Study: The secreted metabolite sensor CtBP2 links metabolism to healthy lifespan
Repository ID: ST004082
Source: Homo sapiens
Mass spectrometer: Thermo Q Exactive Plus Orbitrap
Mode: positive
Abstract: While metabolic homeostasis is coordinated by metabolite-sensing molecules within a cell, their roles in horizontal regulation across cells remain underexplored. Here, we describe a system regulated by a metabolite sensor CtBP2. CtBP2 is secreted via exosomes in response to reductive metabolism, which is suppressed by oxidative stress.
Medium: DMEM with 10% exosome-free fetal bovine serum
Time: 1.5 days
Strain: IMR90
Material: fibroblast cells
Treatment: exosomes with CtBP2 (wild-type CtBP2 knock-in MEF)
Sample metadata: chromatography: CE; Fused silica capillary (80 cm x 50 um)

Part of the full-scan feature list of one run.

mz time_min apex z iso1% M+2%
196.974 16.57 1.4e4 - - -
162.969 16.57 1.3e4 - - -
122.974 16.58 1.4e4 - - -
141.091 16.61 1.5e4 - - -
118.086 16.64 1.3e5 - - -
99.044 16.66 1.2e4 - - -
141.091 16.67 1.6e4 - - -
169.086 16.70 1.2e4 - - -
118.086 16.73 1.3e5 - - -
132.958 16.75 1.9e4 - - -
77.023 16.76 1.8e4 - - -
69.113 16.77 5.1e4 - - -
113.060 16.77 1.3e4 1 11 -
118.086 16.80 1.3e5 - - -
113.060 16.80 1.3e4 - - -
644.010 16.82 1.4e4 - - -
69.113 16.83 5.4e4 - - -
624.033 16.83 1.7e4 1 15 -
74.096 16.84 5.2e4 - - -
99.044 16.84 1.2e4 - - -
113.060 16.86 1.5e4 - - -
168.979 16.88 7.3e4 - - -
167.013 16.88 3.8e4 1 4 -
218.138 16.88 1.7e4 - - -
132.958 16.89 6.1e4 1 3 6
104.963 16.89 1.3e4 - - -
667.087 16.90 2.8e4 1 19 -
157.086 16.90 1.4e4 - - -
69.113 16.91 5.3e4 - - -
88.112 16.93 3.3e4 1 7 -
113.060 16.93 1.2e4 - - -
169.086 16.93 1.2e4 - - -
118.086 16.95 1.3e5 - - -
141.091 16.98 1.7e4 - - -
170.980 17.00 1.2e4 - - -
118.086 17.01 1.2e5 - - -
168.979 17.03 5.7e4 - - -
659.984 17.03 4.5e4 1 15 -
132.958 17.03 2.8e4 1 4 7
182.958 17.04 1.2e4 - - -
69.113 17.05 4.1e4 - - -
111.011 17.05 1.5e4 - - -
118.086 17.08 1.2e5 - - -
141.091 17.09 1.5e4 1 13 -
74.096 17.10 5.6e4 - - -
61.040 17.11 1.5e5 1 1 -
121.072 17.13 1.9e4 - - -
65.060 17.14 1.1e5 - - -
118.086 17.18 1.3e5 - - -
74.096 17.18 5.1e4 - - -
132.958 17.20 2.0e4 - - -
113.060 17.21 1.2e4 - - -
123.055 17.24 1.4e4 - - -
118.086 17.25 1.3e5 - - -
141.091 17.25 1.6e4 - - -
87.080 17.28 3.9e4 - - -
132.958 17.28 3.2e4 - - -
113.060 17.29 1.3e4 - - -
332.551 17.29 1.2e4 - - -
245.061 17.30 3.3e4 - - -
118.086 17.33 1.3e5 - - -
359.521 17.33 4.0e4 2 26 -
343.552 17.33 1.7e4 - - -
123.055 17.33 1.6e4 - - -
489.114 17.35 2.1e4 - - -
447.067 17.40 6.5e4 1 15 -
224.037 17.40 1.8e4 2 19 -
324.058 17.40 1.2e4 - - -
124.016 17.41 1.3e4 - - -
216.058 17.44 1.7e4 - - -
217.066 17.44 1.1e5 1 23 -
198.052 17.44 2.5e4 - - -
216.057 17.44 1.8e4 - - -
258.119 17.45 1.4e4 - - -
258.099 17.45 1.4e4 - - -
104.107 17.46 1.5e4 - - -
646.282 17.47 1.8e4 - - -
730.268 17.47 1.5e4 1 29 -
113.060 17.47 1.3e4 - - -
431.118 17.48 9.0e4 1 12 3
181.536 17.48 3.8e4 - - -
537.194 17.48 3.2e4 - - -
285.069 17.48 3.2e4 - - -
296.065 17.48 2.9e4 - - -
264.046 17.48 2.7e4 2 19 -
259.107 17.48 2.6e4 - - -
772.314 17.48 2.5e4 1 31 10
172.531 17.48 2.0e4 - - -
286.104 17.48 1.6e4 - - -
238.045 17.48 1.5e4 - - -
165.523 17.48 1.5e4 - - -
375.188 17.49 3.0e4 - - -
104.107 17.50 1.3e4 - - -
124.999 17.50 1.2e4 - - -
280.091 17.50 8.0e4 - - -
174.529 17.50 2.0e4 - - -
258.159 17.50 1.5e4 - - -
187.536 17.50 1.2e4 - - -
333.564 17.51 7.8e4 - - -
258.120 17.51 1.6e4 - - -
123.055 17.51 1.3e4 - - -
258.104 17.53 4.9e4 - - -
258.063 17.55 1.2e4 - - -
333.569 17.58 3.7e4 - - -
123.055 17.58 1.6e4 - - -
389.179 17.59 3.1e4 - - -
170.980 17.59 1.5e4 - - -
69.113 17.59 1.3e4 - - -
172.531 17.59 1.2e4 - - -
336.592 17.61 1.2e4 2 29 -
664.618 17.62 1.4e4 - - -
249.155 17.62 1.2e4 - - -
141.091 17.63 1.5e4 - - -
123.055 17.64 1.3e4 - - -
450.560 17.64 1.2e4 2 32 -
118.086 17.65 1.3e5 - - -
61.028 17.65 3.0e4 - - -
224.128 17.66 2.5e4 - - -
283.011 17.67 1.3e5 1 7 10
69.033 17.67 1.1e5 - - -
83.049 17.67 8.3e4 - - -
541.600 17.67 4.0e4 2 46 -
419.084 17.67 3.0e4 - - -
75.044 17.67 2.7e4 - - -
132.958 17.67 2.1e4 - - -
278.008 17.67 1.9e4 - - -
267.038 17.67 1.9e4 - - -
338.597 17.67 1.9e4 - - -
253.050 17.67 1.8e4 - - -
192.979 17.67 1.5e4 - - -
282.003 17.67 1.3e4 - - -
87.044 17.68 5.8e4 - - -
202.059 17.69 3.8e4 2 13 -
81.033 17.69 2.9e4 - - -
667.087 17.69 2.3e4 - - -
659.984 17.69 1.5e4 - - -
293.601 17.69 1.3e4 - - -
389.122 17.69 5.6e4 1 20 -
100.076 17.69 2.9e4 - - -
211.046 17.69 2.2e4 - - -
210.547 17.69 1.8e4 - - -
110.081 17.69 1.3e4 - - -
302.587 17.69 1.3e4 - - -
258.117 17.69 1.2e4 - - -
219.187 17.70 7.4e4 1 17 -
145.097 17.70 4.0e4 - - -
237.196 17.70 1.7e4 - - -
227.175 17.70 1.7e4 - - -
371.264 17.70 1.7e4 - - -
180.159 17.70 1.6e4 - - -
228.107 17.70 1.4e4 - - -
128.070 17.70 1.4e4 - - -
384.138 17.71 9.0e4 2 38 -
91.039 17.71 3.5e4 - - -
242.123 17.71 1.9e4 - - -
115.075 17.71 1.8e4 - - -
66.063 17.71 1.7e4 - - -
216.108 17.71 1.4e4 - - -
175.060 17.72 1.0e5 - - -
240.180 17.72 5.1e4 - - -
418.076 17.72 4.5e4 - - -
391.126 17.72 3.6e4 2 56 -
115.036 17.72 2.4e4 - - -
74.060 17.72 2.3e4 - - -
457.276 17.72 2.2e4 - - -
222.045 17.72 1.2e4 - - -
376.149 17.73 4.0e4 2 39 -
243.118 17.73 3.8e4 - - -
284.206 17.73 2.0e4 - - -
666.132 17.73 1.6e4 - - -
194.071 17.73 1.5e4 - - -
452.321 17.74 9.2e4 1 30 -
293.099 17.74 7.4e4 - - -
73.065 17.74 5.9e4 - - -
302.085 17.74 5.3e4 - - -
285.110 17.74 4.5e4 - - -
87.080 17.74 4.1e4 - - -
394.122 17.74 3.7e4 - - -
486.108 17.74 2.5e4 - - -
303.083 17.74 2.1e4 - - -
475.178 17.74 1.9e4 - - -
205.143 17.74 1.7e4 - - -
75.044 17.75 1.3e5 - - -
483.164 17.75 1.2e5 2 29 -
393.125 17.75 1.2e5 2 41 -
354.284 17.75 6.1e4 - - -
388.149 17.75 5.8e4 1 14 -
268.211 17.75 3.8e4 - - -
300.087 17.75 3.1e4 - - -
514.640 17.75 3.0e4 - - -
454.631 17.75 2.9e4 - - -
142.068 17.75 2.2e4 - - -
212.113 17.76 6.5e4 - - -
389.110 17.76 4.9e4 - - -
91.039 17.76 4.9e4 - - -
365.079 17.76 3.9e4 - - -
159.113 17.76 3.1e4 - - -
117.091 17.76 1.2e4 - - -
126.022 17.76 1.5e5 - - -
365.146 17.76 1.3e5 - - -
381.434 17.76 7.2e4 - - -
73.028 17.77 6.2e4 - - -
433.115 17.77 4.8e4 - - -
382.315 17.77 3.1e4 - - -
183.431 17.77 1.2e4 - - -
223.154 17.78 1.2e5 - - -
365.248 17.78 1.1e5 - - -
135.101 17.78 5.8e4 - - -
103.039 17.78 4.9e4 - - -
167.091 17.78 2.9e4 - - -
338.261 17.78 2.4e4 - - -
165.051 17.78 1.4e4 - - -
166.082 17.78 1.4e4 - - -
366.178 17.79 6.5e4 - - -
71.049 17.79 4.2e4 - - -
363.149 17.79 1.6e4 - - -
364.936 17.80 7.1e4 - - -
165.071 17.80 6.1e4 - - -
91.039 17.80 5.2e4 - - -
67.564 17.80 3.1e4 - - -
186.094 17.81 1.2e5 - - -
147.061 17.81 1.1e5 1 9 -
73.028 17.81 8.2e4 - - -
147.058 17.81 3.2e4 - - -
73.027 17.81 2.5e4 - - -
177.622 17.82 1.1e5 - - -
349.914 17.82 1.1e5 - - -
188.806 17.82 1.1e5 - - -
337.258 17.82 9.3e4 - - -
73.065 17.82 7.1e4 - - -
147.062 17.82 6.8e4 1 15 -
101.060 17.82 6.7e4 - - -
165.079 17.82 6.2e4 - - -
349.170 17.82 4.2e4 - - -
201.112 17.82 4.1e4 - - -
103.075 17.82 3.3e4 - - -
129.049 17.82 1.8e4 - - -
147.059 17.82 1.3e5 - - -
228.144 17.82 6.8e4 - - -
183.066 17.82 6.5e4 - - -
61.028 17.82 5.1e4 - - -
317.180 17.82 1.3e4 - - -
365.393 17.83 6.6e4 - - -
62.752 17.83 5.1e4 - - -
62.752 17.83 3.2e4 - - -
184.084 17.83 3.2e4 - - -
401.165 17.83 2.0e4 - - -
224.157 17.83 1.4e4 - - -
183.077 17.84 1.3e5 - - -
183.094 17.84 1.3e5 - - -
366.183 17.84 4.3e4 - - -
207.159 17.84 4.1e4 - - -
263.221 17.84 1.5e4 - - -
188.805 17.85 1.3e5 - - -
126.022 17.85 1.3e5 - - -
149.117 17.85 1.0e5 - - -
161.096 17.85 8.2e4 - - -
96.936 17.85 2.8e4 - - -
177.623 17.86 1.3e5 - - -
381.430 17.86 1.3e5 - - -
349.917 17.86 1.3e5 - - -
183.166 17.86 7.9e4 - - -
91.290 17.86 7.6e4 - - -
364.415 17.86 1.9e4 - - -
350.857 17.86 1.6e4 - - -
186.105 17.86 1.5e4 - - -
183.006 17.87 7.8e4 - - -
81.033 17.88 1.3e5 - - -
147.060 17.88 5.9e4 - - -
71.049 17.88 3.7e4 - - -
664.115 17.88 3.1e4 - - -
112.047 17.88 8.8e4 - - -
436.298 17.88 8.8e4 - - -
147.059 17.88 5.7e4 - - -
183.067 17.88 5.5e4 - - -
203.052 17.88 5.3e4 - - -
100.047 17.88 4.8e4 - - -
345.211 17.88 4.0e4 - - -
365.214 17.88 3.9e4 - - -
365.221 17.88 3.3e4 - - -
182.611 17.88 2.9e4 - - -
167.091 17.88 2.7e4 - - -
369.174 17.88 2.0e4 - - -
163.075 17.89 1.2e5 - - -
159.065 17.89 9.6e4 - - -
490.179 17.89 5.8e4 - - -
183.108 17.89 4.4e4 - - -
84.052 17.90 5.3e4 - - -
309.104 17.91 8.4e4 - - -
103.039 17.91 6.8e4 - - -
365.913 17.91 4.1e4 - - -
86.032 17.91 3.8e4 - - -
67.564 17.91 3.6e4 - - -
182.741 17.91 1.4e4 - - -
61.027 17.92 7.1e4 - - -
91.039 17.92 5.5e4 - - -
183.352 17.92 5.5e4 - - -
184.084 17.92 2.2e4 - - -
183.564 17.92 1.9e4 - - -
365.086 17.93 1.4e5 - - -
101.060 17.93 5.5e4 - - -
365.390 17.93 5.4e4 - - -
94.058 17.93 3.3e4 - - -
184.093 17.94 7.4e4 - - -
96.935 17.94 3.7e4 - - -
179.106 17.94 3.5e4 - - -
365.251 17.94 2.6e4 - - -
285.611 17.95 3.8e4 - - -
167.091 17.95 3.2e4 - - -
85.027 17.95 1.6e4 - - -
73.028 17.95 9.5e4 - - -
182.820 17.95 3.7e4 - - -
365.233 17.95 3.5e4 - - -
369.174 17.95 3.5e4 - - -
365.203 17.95 3.1e4 - - -
299.148 17.96 3.5e4 - - -
149.069 17.97 4.2e4 - - -
365.223 17.97 2.1e4 - - -
288.253 17.97 1.7e4 - - -
70.037 17.99 4.5e4 - - -
363.827 17.99 1.2e4 - - -
184.092 18.00 1.3e5 1 11 -
71.049 18.00 1.5e4 - - -
456.125 18.01 1.4e5 - - -
183.093 18.01 1.2e5 - - -
147.062 18.01 6.9e4 - - -
291.180 18.01 5.3e4 - - -
364.939 18.01 5.0e4 - - -
129.051 18.01 3.1e4 - - -
165.080 18.01 3.1e4 - - -
165.100 18.01 1.4e4 - - -
243.107 18.02 1.2e5 - - -
345.138 18.02 6.7e4 - - -
365.132 18.02 6.2e4 - - -
280.057 18.02 4.8e4 - - -
350.857 18.02 1.4e4 - - -
467.189 18.03 7.9e4 2 44 -
483.164 18.03 5.4e4 - - -
184.093 18.03 2.9e4 - - -
67.565 18.03 1.3e4 - - -
73.028 18.04 5.7e4 - - -
273.117 18.04 2.5e4 - - -
382.191 18.04 1.3e4 - - -
228.144 18.05 1.2e5 - - -
389.110 18.05 5.8e4 - - -
183.059 18.05 5.5e4 - - -
243.118 18.05 3.4e4 - - -
167.082 18.05 2.2e4 - - -
183.120 18.05 2.1e4 - - -
183.117 18.05 2.1e4 - - -
69.113 18.05 1.2e4 - - -
212.113 18.06 6.1e4 - - -
177.623 18.06 5.3e4 - - -
418.076 18.06 5.1e4 - - -
349.918 18.06 5.1e4 - - -
214.128 18.06 4.6e4 - - -
363.149 18.06 3.9e4 - - -
483.665 18.06 3.3e4 2 51 -
223.046 18.06 1.8e4 - - -
221.115 18.06 1.2e4 - - -
265.175 18.07 3.5e4 - - -
258.118 18.07 2.7e4 - - -
414.082 18.07 1.6e4 - - -
300.087 18.07 1.6e4 - - -
171.101 18.07 1.5e4 - - -
384.138 18.08 1.4e5 2 27 -
375.149 18.08 9.5e4 - - -
293.099 18.08 7.7e4 2 39 -
667.086 18.08 4.6e4 - - -
88.112 18.08 4.3e4 - - -
439.228 18.08 4.2e4 - - -
302.085 18.08 4.0e4 - - -
115.039 18.08 2.6e4 - - -
391.626 18.08 2.2e4 - - -
371.190 18.08 2.1e4 - - -
176.063 18.08 1.4e4 - - -
210.046 18.08 1.0e5 - - -
210.097 18.08 3.7e4 - - -
91.039 18.08 3.4e4 - - -
231.026 18.08 3.0e4 - - -
391.126 18.08 2.6e4 - - -
101.060 18.08 2.5e4 - - -
303.083 18.08 2.3e4 - - -
206.071 18.08 1.6e4 - - -
377.147 18.08 1.5e4 - - -
195.069 18.08 1.3e4 - - -
389.123 18.09 5.7e4 - - -
194.071 18.09 5.4e4 - - -
351.187 18.09 2.5e4 - - -
201.112 18.09 2.0e4 - - -
283.068 18.09 1.9e4 - - -
258.110 18.09 1.8e4 - - -
395.086 18.09 1.6e4 - - -
410.640 18.09 1.6e4 - - -
103.039 18.09 1.4e4 - - -
118.086 18.10 1.2e5 - - -
252.069 18.10 3.3e4 1 15 -
242.099 18.10 2.3e4 - - -
278.008 18.10 2.0e4 - - -
397.131 18.10 1.5e4 - - -
